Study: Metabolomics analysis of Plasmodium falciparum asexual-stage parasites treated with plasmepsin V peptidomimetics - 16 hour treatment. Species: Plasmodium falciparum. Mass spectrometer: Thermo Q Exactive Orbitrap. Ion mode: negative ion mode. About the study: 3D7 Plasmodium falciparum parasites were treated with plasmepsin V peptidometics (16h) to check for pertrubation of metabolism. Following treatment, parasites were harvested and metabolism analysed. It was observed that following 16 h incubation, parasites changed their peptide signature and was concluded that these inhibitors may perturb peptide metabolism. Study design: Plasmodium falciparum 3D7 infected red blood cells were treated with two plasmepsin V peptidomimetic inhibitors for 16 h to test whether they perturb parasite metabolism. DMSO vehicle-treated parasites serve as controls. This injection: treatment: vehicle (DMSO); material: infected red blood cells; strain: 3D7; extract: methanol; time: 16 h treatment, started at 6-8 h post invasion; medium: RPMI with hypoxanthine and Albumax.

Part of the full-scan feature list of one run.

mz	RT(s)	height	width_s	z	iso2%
511.016	821	7.7e4	7	-	-
261.012	821	7.2e4	11	-	-
85.029	821	6.7e4	8	-	-
268.984	822	1.7e5	11	-	-
181.045	822	1.6e5	9	-	-
195.021	822	1.2e5	15	-	-
181.106	822	9.7e4	13	-	-
330.935	822	8.7e4	4	-	-
101.024	822	8.1e4	37	-	-
217.020	823	2.3e5	15	-	-
391.109	823	1.7e5	10	-	-
89.024	823	1.4e5	5	-	-
253.010	823	1.4e5	10	-	-
312.963	823	9.7e4	11	-	-
275.008	823	8.4e4	5	-	-
488.236	823	7.8e4	7	-	-
400.131	823	6.1e4	10	-	-
270.981	823	9.5e4	7	-	-
328.938	823	9.3e4	7	-	-
495.041	823	7.8e4	3	-	-
217.013	824	2.3e5	8	-	-
294.975	824	9.9e4	8	-	-
386.896	824	6.0e4	8	-	-
217.077	825	2.9e5	13	-	-
136.892	825	2.8e5	41	-	-
195.075	825	1.2e5	21	-	-
385.115	825	8.9e4	15	-	-
404.868	825	7.5e4	7	-	-
217.133	825	6.8e4	7	-	-
348.940	826	2.3e5	10	-	-
305.045	826	1.5e5	26	-	-
347.119	826	1.5e5	9	-	-
422.872	826	1.1e5	7	-	-
546.992	826	1.1e5	5	-	-
548.990	826	9.2e4	8	-	-
352.934	826	8.3e4	5	-	-
435.136	826	8.1e4	19	-	-
426.867	826	7.5e4	6	-	-
282.065	826	6.9e4	20	-	-
350.937	827	2.0e5	10	-	-
401.126	827	1.5e5	9	-	-
440.843	827	1.4e5	11	-	-
424.869	827	1.3e5	8	-	-
219.075	827	9.7e4	11	-	-
302.746	827	8.4e4	15	-	-
364.914	828	2.6e5	11	-	-
189.088	828	1.9e5	17	-	-
368.908	828	1.5e5	9	-	-
292.073	828	1.4e5	11	-	-
300.749	828	1.2e5	14	-	-
171.006	828	9.9e4	11	-	-
442.841	828	9.4e4	9	-	-
430.043	829	1.6e5	11	-	-
135.895	829	1.0e5	15	-	-
92.933	829	6.2e4	7	-	-
181.099	829	5.9e4	5	-	-
318.096	830	2.8e5	14	-	-
166.861	830	1.3e5	17	-	-
240.794	830	1.1e5	16	-	-
438.846	830	1.1e5	6	-	-
219.010	830	1.0e5	15	-	-
242.080	830	9.9e4	8	-	-
96.981	830	8.8e4	10	-	-
96.961	830	7.4e4	20	-	-
316.723	832	2.4e5	15	-	-
471.105	832	2.0e5	15	-	-
168.858	832	1.4e5	19	-	-
96.976	832	7.9e4	8	-	-
509.080	832	6.5e4	9	-	-
219.017	832	6.5e4	17	-	-
298.752	832	6.3e4	11	-	-
507.082	833	1.6e5	10	-	-
242.790	833	1.5e5	15	-	-
89.024	833	1.0e5	11	-	-
392.653	833	8.8e4	10	-	-
244.788	833	8.6e4	14	-	-
196.064	834	6.6e4	27	-	-
409.186	834	6.5e4	8	-	-
411.165	834	5.1e4	10	-	-
170.855	834	4.7e4	21	-	-
94.925	835	2.7e5	20	-	-
248.054	835	1.5e5	22	-	-
314.726	835	1.4e5	14	-	-
285.046	835	9.6e4	6	-	-
207.068	835	9.5e4	5	-	-
412.032	835	7.3e4	10	-	-
319.990	835	7.0e4	15	-	-
318.042	835	6.8e4	8	-	-
144.870	835	5.7e4	14	-	-
376.680	835	5.0e4	8	-	-
256.767	836	2.2e5	16	-	-
260.761	836	2.1e5	16	-	-
318.720	836	2.0e5	14	-	-
336.692	836	1.2e5	13	-	-
320.717	836	1.0e5	6	-	-
126.904	836	1.0e5	16	-	-
96.922	836	7.9e4	10	-	-
395.920	836	6.6e4	8	-	-
466.585	836	6.5e4	7	-	-
394.650	836	6.2e4	10	-	-
146.867	836	5.7e4	10	-	-
112.896	837	2.5e5	21	-	-
348.987	837	1.3e5	13	-	-
408.627	837	9.4e4	10	-	-
350.984	837	8.7e4	11	-	-
390.656	837	7.8e4	10	-	-
321.987	837	6.4e4	9	-	-
173.046	837	5.5e4	23	-	-
468.582	837	5.2e4	8	-	-
418.112	838	3.0e5	15	1	38
334.694	838	2.9e5	12	-	-
208.935	838	2.1e5	9	-	-
330.700	838	1.5e5	13	-	-
186.829	838	1.4e5	15	-	-
406.630	838	1.0e5	10	-	-
128.901	838	8.7e4	6	-	-
477.921	838	8.5e4	9	-	-
540.518	838	4.7e4	5	-	-
149.046	839	1.8e5	21	-	-
162.839	839	1.4e5	7	-	-
209.067	839	1.3e5	22	-	-
228.064	839	1.1e5	11	-	-
551.853	839	9.5e4	8	-	-
193.036	839	9.3e4	16	-	-
149.009	839	9.2e4	11	-	-
262.759	839	8.5e4	9	-	-
217.083	839	7.9e4	7	-	-
210.932	839	7.8e4	8	-	-
294.179	839	7.5e4	9	-	-
482.559	839	7.0e4	8	-	-
132.946	839	6.9e4	9	-	-
350.103	839	5.9e4	6	-	-
625.787	839	5.6e4	8	-	-
464.589	839	5.6e4	6	-	-
236.105	839	5.2e4	6	-	-
354.053	839	5.2e4	12	-	-
145.051	840	7.6e4	9	-	-
331.150	840	7.4e4	11	-	-
233.103	840	5.6e4	8	-	-
277.039	840	5.3e4	9	-	-
329.153	841	1.9e5	15	-	-
410.124	841	1.1e5	13	-	-
455.939	841	1.0e5	10	-	-
549.856	841	6.6e4	10	-	-
221.067	841	6.0e4	13	-	-
170.997	841	5.4e4	13	-	-
371.218	842	8.8e4	13	-	-
249.109	842	8.7e4	10	-	-
569.825	842	8.4e4	11	-	-
241.012	842	7.1e4	8	-	-
130.957	842	5.6e4	8	-	-
247.060	842	5.5e4	13	-	-
567.828	842	1.6e5	12	-	-
475.924	842	1.1e5	9	-	-
389.834	842	9.7e4	7	-	-
96.965	842	9.0e4	5	-	-
191.056	842	6.1e4	17	-	-
650.140	842	5.9e4	13	-	-
267.072	842	5.7e4	8	-	-
641.762	842	5.4e4	9	-	-
215.005	843	1.0e5	8	-	-
96.981	843	9.4e4	10	-	-
221.155	843	6.3e4	12	-	-
493.895	844	2.2e5	15	-	-
97.973	844	1.9e5	27	-	-
347.075	844	1.9e5	15	-	-
98.974	844	1.5e5	29	-	-
453.941	844	1.4e5	9	-	-
175.061	844	1.2e5	16	-	-
215.067	844	1.2e5	9	-	-
214.993	844	1.1e5	4	-	-
96.963	844	1.0e5	22	-	-
279.056	844	9.8e4	5	-	-
173.830	844	8.7e4	10	-	-
387.836	844	8.0e4	8	-	-
237.125	844	7.6e4	12	-	-
167.837	845	2.8e5	14	-	-
491.897	845	2.2e5	18	-	-
136.923	845	2.0e5	28	-	-
401.991	845	1.7e5	16	-	-
136.863	845	1.5e5	35	-	-
160.842	845	1.1e5	8	-	-
195.032	845	1.0e5	11	-	-
176.826	845	8.7e4	9	-	-
495.892	845	7.3e4	15	-	-
218.067	845	6.9e4	13	-	-
419.963	846	2.7e5	20	-	-
349.072	846	1.0e5	10	-	-
597.388	846	9.0e4	10	-	-
171.832	847	2.1e5	14	-	-
203.985	847	1.0e5	9	-	-
403.989	847	9.2e4	8	-	-
565.831	847	8.5e4	14	-	-
435.136	847	7.3e4	7	-	-
205.072	847	4.8e4	14	-	-
288.066	848	2.8e5	10	-	-
313.904	848	1.4e5	9	-	-
364.035	848	8.8e4	6	-	-
129.019	848	8.7e4	8	-	-
549.034	849	2.2e5	15	1	-
717.478	849	1.5e5	23	-	-
511.079	849	1.5e5	10	-	-
315.901	849	1.4e5	13	-	-
689.074	849	1.4e5	15	-	-
112.986	849	1.0e5	7	-	-
727.035	849	9.0e4	8	-	-
513.075	849	8.9e4	6	-	-
371.041	849	8.3e4	7	-	-
153.037	850	2.7e5	11	-	-
297.108	850	1.4e5	12	-	-
92.933	850	1.2e5	23	-	-
210.089	850	9.4e4	10	-	-
373.039	850	8.3e4	6	-	-
782.189	850	7.3e4	10	-	-
378.097	850	4.9e4	12	-	-
139.976	851	2.2e5	7	-	-
254.078	851	1.8e5	12	-	-
342.053	851	1.8e5	13	-	-
95.986	851	1.7e5	8	-	-
143.046	851	1.1e5	14	-	-
87.056	851	7.7e4	6	-	-
306.135	852	2.0e5	14	-	-
551.031	852	1.4e5	7	-	-
279.925	852	1.3e5	6	-	-
277.928	852	1.2e5	14	-	-
381.012	852	1.2e5	15	-	-
568.215	852	8.3e4	6	-	-
306.018	853	2.7e5	9	-	-
153.532	853	9.8e4	11	-	-
131.059	853	7.1e4	11	-	-
190.039	854	8.8e4	8	-	-
177.034	854	7.3e4	16	-	-
353.857	854	5.7e4	13	-	-
152.044	855	1.0e5	12	-	-
170.016	855	9.3e4	11	-	-
624.964	855	6.1e4	13	-	-
606.172	855	5.9e4	9	-	-
205.992	855	2.8e5	15	-	-
241.951	855	1.6e5	9	-	-
475.102	855	1.5e5	12	1	-
188.021	855	8.3e4	12	-	-
186.020	855	8.0e4	7	-	-
680.109	855	5.8e4	3	-	-
174.879	855	5.1e4	4	-	-
219.979	856	8.2e4	14	-	-
227.995	856	6.0e4	10	-	-
299.088	857	2.7e5	10	-	-
232.017	857	6.9e4	7	-	-
172.882	857	6.2e4	11	-	-
112.052	857	4.7e4	8	-	-
186.029	858	1.1e5	11	-	-
513.057	858	8.4e4	8	-	-
243.948	858	6.9e4	11	-	-
394.147	858	6.8e4	7	-	-
443.989	858	6.4e4	10	-	-
284.268	858	6.2e4	42	-	-
373.020	858	5.9e4	6	-	-
272.838	858	5.4e4	8	-	-
267.974	859	2.0e5	12	-	-
310.127	859	1.9e5	12	1	-
228.848	859	9.4e4	9	-	-
337.044	859	7.6e4	6	-	-
225.062	859	5.5e4	10	-	-
230.845	859	5.5e4	7	-	-
257.934	859	5.4e4	11	-	-
323.088	859	5.4e4	6	-	-
536.956	859	5.2e4	3	-	-
341.907	859	5.1e4	10	-	-
250.093	860	1.9e5	17	-	-
381.987	860	1.9e5	14	-	-
305.930	860	1.4e5	9	-	-
287.077	860	9.2e4	8	-	-
329.975	860	8.9e4	9	-	-
310.794	860	7.6e4	8	3	-
144.976	860	7.3e4	19	-	-
481.945	860	7.2e4	10	-	-
358.136	860	5.9e4	8	-	-
231.022	860	4.7e4	9	-	-
223.985	861	2.2e5	10	-	-
244.059	861	1.4e5	15	-	-
367.931	861	1.0e5	9	-	-
315.071	861	9.0e4	12	-	-
405.887	861	5.5e4	7	-	-
155.059	861	4.8e4	21	-	-
125.900	862	1.1e5	180	-	-
218.007	862	8.9e4	10	-	-
247.039	862	7.1e4	20	-	-
180.548	862	7.0e4	11	-	-
353.028	862	6.2e4	11	-	-
467.887	862	5.5e4	8	-	-
505.843	862	5.4e4	7	-	-
247.985	862	5.1e4	10	-	-
182.059	862	5.0e4	10	-	-
192.018	864	2.1e5	17	-	-
140.919	864	7.5e4	18	-	-
329.931	864	5.0e4	7	-	-
254.018	864	4.8e4	11	-	-
213.017	864	4.8e4	9	-	-
570.388	865	6.2e4	11	-	-
674.644	865	4.9e4	7	-	-
123.902	866	2.0e5	164	-	-
276.854	866	8.4e4	9	-	-
358.800	866	6.0e4	8	-	-
512.685	866	5.9e4	11	-	-
110.985	867	1.6e5	14	-	-
420.800	867	5.0e4	9	-	-
142.917	868	7.8e4	16	-	-
169.098	868	5.1e4	18	-	-
304.115	869	9.8e4	13	-	-
116.974	869	6.6e4	4	-	-
636.688	869	6.6e4	14	-	-
599.736	870	4.7e4	16	-	-
757.425	871	7.7e4	17	1	103
233.103	871	6.4e4	28	-	-
515.792	871	6.0e4	16	-	-
559.782	872	1.3e5	19	-	-
468.130	872	1.1e5	18	-	-
759.696	872	5.4e4	16	-	-
339.071	872	5.2e4	8	-	-
146.056	873	3.0e5	15	-	-
146.019	873	8.4e4	6	-	-
659.739	873	7.7e4	17	-	-
523.825	873	6.6e4	14	-	-
661.736	873	5.9e4	5	-	-
125.018	874	2.2e5	14	-	-
247.094	874	2.1e5	13	1	-
544.879	874	1.9e5	13	-	-
202.004	874	1.0e5	15	-	-
118.964	874	6.3e4	18	-	-
631.932	874	6.2e4	9	-	-
390.993	874	6.0e4	7	-	-
228.081	874	2.4e5	15	-	-
323.912	874	2.3e5	17	-	-
168.028	874	2.2e5	16	-	-
554.020	874	1.7e5	10	-	-
423.869	874	1.4e5	17	-	-
305.940	874	1.2e5	16	-	-
644.836	874	1.1e5	13	-	-
462.933	874	8.6e4	12	-	-
744.791	874	8.3e4	12	-	-
383.914	874	8.1e4	17	-	-
114.936	874	7.8e4	52	-	-
266.011	874	7.4e4	14	-	-
729.890	874	7.0e4	9	-	-
407.971	874	6.8e4	9	-	-
328.038	874	5.1e4	10	-	-
867.801	874	5.1e4	6	-	-
459.826	875	2.3e5	20	-	-
506.922	875	2.0e5	13	1	35
521.826	875	1.6e5	18	1	-
461.824	875	8.6e4	17	-	-
741.503	875	8.4e4	149	-	-
600.846	875	6.7e4	8	-	-
379.878	875	5.8e4	9	-	-
561.780	875	5.1e4	12	-	-
166.023	876	1.8e5	29	-	-
386.131	876	1.1e5	9	-	-
824.559	876	1.1e5	20	1	-
223.994	876	9.7e4	16	-	-
546.877	876	7.4e4	12	-	-
171.139	876	6.4e4	28	-	-
129.019	876	6.2e4	17	-	-
281.979	876	5.9e4	9	-	-
227.202	876	5.1e4	7	-	-
731.887	876	4.7e4	9	-	-
321.131	877	2.6e5	14	1	-
211.002	877	1.6e5	14	-	-
591.976	877	1.4e5	11	1	37
629.933	877	1.4e5	9	-	-
516.063	877	1.2e5	9	-	-
300.049	877	1.1e5	15	-	-
116.946	877	8.1e4	6	-	-
597.739	877	7.1e4	10	-	-
739.030	877	6.2e4	6	-	-
606.880	877	6.0e4	10	-	-
761.696	877	4.8e4	19	-	-
326.110	878	2.8e5	11	1	-
364.065	878	2.1e5	14	1	-
147.043	878	1.9e5	13	-	-
377.880	878	1.4e5	19	-	-
408.965	878	1.3e5	11	-	-
371.009	878	1.1e5	12	-	-
325.184	878	5.3e4	29	-	-
359.086	878	4.9e4	12	-	-
146.070	879	2.9e5	9	-	-
261.002	879	6.7e4	16	-	-
844.752	879	5.8e4	4	-	-
590.992	879	5.4e4	8	-	-
85.030	879	4.9e4	9	-	-
740.501	880	2.8e5	217	-	-
146.030	880	1.7e5	9	-	-
193.035	880	1.5e5	23	-	-
130.087	880	7.5e4	36	-	-
184.029	880	5.7e4	7	-	-
161.046	881	2.4e5	47	-	-
119.035	881	1.7e5	30	-	-
405.982	881	1.6e5	11	-	-
131.035	881	1.0e5	37	-	-
402.021	881	8.6e4	10	-	-
116.968	881	7.6e4	24	-	-
